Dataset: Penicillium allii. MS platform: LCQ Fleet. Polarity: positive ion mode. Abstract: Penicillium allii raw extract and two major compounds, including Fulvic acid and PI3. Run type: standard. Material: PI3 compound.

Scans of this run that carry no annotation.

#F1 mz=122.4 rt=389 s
(80.8,7.8)
(101.9,98.6)
(103.9,5.8)
(104.9,3.8)
(110.2,43.3)
(110.8,100.0)
(122.2,6.2)

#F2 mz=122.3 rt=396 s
(78.9,3.4)
(80.8,15.7)
(89.9,3.3)
(101.8,71.1)
(104.0,11.3)
(104.9,7.8)
(110.6,100.0)
(122.1,8.9)

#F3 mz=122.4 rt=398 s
(80.8,6.1)
(101.9,87.8)
(103.9,5.1)
(104.9,3.9)
(110.0,16.8)
(110.7,100.0)
(122.1,4.5)

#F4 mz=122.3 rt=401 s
(78.9,4.2)
(80.8,22.5)
(89.9,4.5)
(94.9,4.1)
(101.9,89.5)
(103.9,16.7)
(104.9,15.0)
(110.1,34.5)
(110.7,100.0)
(122.1,14.3)

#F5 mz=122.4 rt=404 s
(80.7,6.9)
(101.9,83.6)
(104.1,4.5)
(105.0,3.7)
(110.0,19.8)
(110.7,100.0)
(122.1,5.8)

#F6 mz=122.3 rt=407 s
(78.8,3.4)
(80.8,16.8)
(89.9,4.3)
(101.8,70.7)
(104.0,13.5)
(105.0,8.9)
(110.6,100.0)
(122.0,8.9)

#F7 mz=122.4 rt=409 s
(80.8,6.6)
(101.9,100.0)
(103.9,6.1)
(104.8,5.5)
(110.1,28.5)
(110.8,99.7)
(122.2,6.3)

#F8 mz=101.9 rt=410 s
(90.3,100.0)
(99.1,69.5)

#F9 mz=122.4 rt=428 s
(80.8,5.3)
(101.8,84.2)
(104.0,4.6)
(104.9,3.6)
(109.9,13.9)
(110.7,100.0)
(122.1,5.5)

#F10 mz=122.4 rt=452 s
(80.8,5.0)
(101.8,100.0)
(103.9,4.7)
(104.9,4.3)
(110.2,47.0)
(110.8,80.9)
(122.1,9.0)

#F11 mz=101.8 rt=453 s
(90.3,100.0)
(99.2,53.8)
(101.9,3.6)

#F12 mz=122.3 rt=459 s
(78.9,5.1)
(80.7,21.6)
(89.9,4.7)
(101.9,100.0)
(103.9,17.2)
(104.9,9.5)
(110.1,38.4)
(110.8,97.1)
(119.5,3.4)
(122.1,10.0)
